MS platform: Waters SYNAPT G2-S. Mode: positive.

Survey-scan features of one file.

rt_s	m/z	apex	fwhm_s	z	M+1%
1268	689.180	3.9e2	8	-	-
1268	326.960	2.9e2	62	-	-
1268	703.524	2.7e2	25	-	-
1268	339.368	2.3e2	12	-	-
1269	389.090	3.1e2	33	-	-
1269	332.355	2.9e2	8	-	-
1269	164.969	2.4e2	24	-	-
1270	681.574	3.9e2	9	-	-
1270	282.088	3.6e2	40	-	-
1270	286.305	2.9e2	15	-	-
1270	446.127	2.8e2	24	-	-
1271	149.024	4.4e2	11	-	-
1271	488.498	4.2e2	6	-	-
1271	782.141	3.7e2	20	-	-
1271	242.280	3.0e2	24	-	-
1271	705.601	2.3e2	9	-	-
1272	542.559	3.0e2	9	-	-
1272	440.168	3.0e2	43	-	-
1272	763.196	2.7e2	8	-	-
1274	707.580	4.6e2	7	-	-
1274	403.097	2.6e2	12	-	-
1274	208.095	2.3e2	17	-	-
1274	681.481	2.3e2	33	-	-
1274	361.063	2.3e2	22	-	-
1276	361.132	2.8e2	11	-	-
1276	178.132	2.4e2	12	-	-
1277	217.101	3.1e2	15	-	-
1277	180.099	2.8e2	35	-	-
1277	632.102	2.4e2	23	-	-
1278	241.266	5.1e2	6	-	-
1278	368.418	3.3e2	23	-	-
1278	417.027	2.6e2	10	-	-
1278	659.469	2.5e2	9	-	-
1278	407.176	2.2e2	16	-	-
1279	247.036	2.9e2	19	-	-
1279	703.490	2.8e2	6	-	-
1280	782.133	4.1e2	26	-	-
1280	163.073	2.8e2	17	-	-
1280	154.084	2.8e2	16	-	-
1281	295.120	2.5e2	9	-	-
